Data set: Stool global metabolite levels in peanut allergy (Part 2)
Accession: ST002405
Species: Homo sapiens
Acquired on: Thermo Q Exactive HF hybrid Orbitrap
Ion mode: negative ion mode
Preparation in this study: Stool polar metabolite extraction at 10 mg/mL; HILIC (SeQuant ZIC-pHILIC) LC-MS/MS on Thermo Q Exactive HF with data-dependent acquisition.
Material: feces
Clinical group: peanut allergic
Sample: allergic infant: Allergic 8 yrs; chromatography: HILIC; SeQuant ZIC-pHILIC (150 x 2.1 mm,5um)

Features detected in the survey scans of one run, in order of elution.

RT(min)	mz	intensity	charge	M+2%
5.88	385.1438	5.4e4	-	-
5.88	91.0543	5.3e4	-	-
5.88	196.1100	5.2e4	-	-
5.88	169.4329	4.9e4	-	-
5.88	299.1135	4.7e4	-	-
5.88	103.0201	4.7e4	-	-
5.90	181.0500	3.0e5	-	-
5.90	231.0507	2.5e5	1	-
5.90	112.0162	1.8e5	-	-
5.90	145.7511	1.4e5	-	-
5.90	228.0880	1.4e5	-	-
5.90	157.1229	1.2e5	-	-
5.90	192.0675	1.1e5	-	-
5.90	195.0021	9.1e4	-	-
5.90	185.0644	8.8e4	-	-
5.90	159.7546	8.6e4	-	-
5.90	200.0922	7.8e4	-	-
5.90	101.0235	6.8e4	-	-
5.90	91.0390	6.5e4	-	-
5.90	227.0565	6.4e4	-	-
5.90	439.2698	6.3e4	-	-
5.90	127.0393	5.9e4	-	-
5.90	424.1912	5.6e4	-	-
5.90	210.0886	5.5e4	-	-
5.90	154.0505	5.2e4	-	-
5.90	199.0973	4.9e4	-	-
5.90	239.1289	4.5e4	-	-
5.90	114.0551	4.3e4	-	-
5.92	146.4229	1.1e5	-	-
5.92	158.0452	7.4e4	-	-
5.92	318.1669	6.4e4	-	-
5.92	185.0669	6.0e4	-	-
5.92	358.1984	5.3e4	-	-
5.92	163.0395	5.3e4	-	-
5.92	257.1030	5.2e4	-	-
5.92	271.0936	4.6e4	-	-
5.92	92.0207	4.5e4	-	-
5.92	272.1139	4.4e4	-	-
5.92	265.0929	4.3e4	-	-
5.94	265.0717	2.1e5	-	-
5.94	230.1476	2.0e5	-	-
5.94	182.0451	1.0e5	-	-
5.94	105.0006	1.0e5	-	-
5.94	138.0191	9.6e4	-	-
5.94	232.0283	8.4e4	-	-
5.94	268.1190	7.7e4	-	-
5.94	114.9355	7.1e4	-	-
5.94	114.0894	6.0e4	-	-
5.94	277.0934	5.9e4	-	-
5.94	279.1348	5.4e4	-	-
5.94	142.0809	5.4e4	-	-
5.94	259.1814	5.3e4	-	-
5.94	186.0403	4.4e4	-	-
5.94	154.4228	4.4e4	-	-
5.97	93.0336	1.3e5	-	-
5.97	182.0456	1.2e5	-	-
5.97	156.0662	6.9e4	-	-
5.97	158.0455	6.0e4	-	-
5.97	153.0663	5.6e4	-	-
5.97	228.1364	5.2e4	-	-
5.97	96.9765	4.5e4	-	-
5.99	111.0408	3.0e5	-	-
5.99	160.0610	2.5e5	-	-
5.99	176.0383	1.1e5	-	-
5.99	119.0164	7.3e4	-	-
5.99	151.7547	5.2e4	-	-
5.99	114.0461	4.9e4	-	-
6.02	131.0432	1.7e5	-	-
6.02	144.0450	1.5e5	-	-
6.02	160.4270	1.3e5	3	-
6.02	96.9689	7.5e4	-	-
6.02	240.1362	7.4e4	-	-
6.02	130.0501	5.9e4	-	-
6.02	145.0792	5.4e4	-	-
6.02	234.0980	5.1e4	-	-
6.04	100.9847	3.1e5	-	-
6.04	158.0817	2.8e5	-	-
6.04	187.0608	2.2e5	-	-
6.04	262.1296	2.1e5	-	-
6.04	159.0657	7.2e4	-	-
6.04	113.5614	6.5e4	-	-
6.04	182.1307	6.0e4	-	-
6.04	211.0612	5.4e4	-	-
6.04	181.0171	4.9e4	-	-
6.04	227.0491	4.4e4	-	-
6.07	144.9748	1.9e5	-	-
6.07	160.4266	1.7e5	-	-
6.07	157.0137	7.8e4	-	-
6.07	231.1231	7.0e4	-	-
6.07	241.0827	5.3e4	-	-
6.07	167.0460	5.2e4	-	-
6.09	157.1228	1.2e5	-	-
6.09	143.1072	1.0e5	-	-
6.09	121.0288	1.0e5	-	-
6.09	151.9841	7.9e4	-	-
6.11	197.0452	4.7e4	-	-
6.11	298.1407	4.7e4	-	-
6.13	160.0610	1.7e5	-	-
6.13	177.0224	1.2e5	-	-
6.13	188.0928	1.0e5	-	-
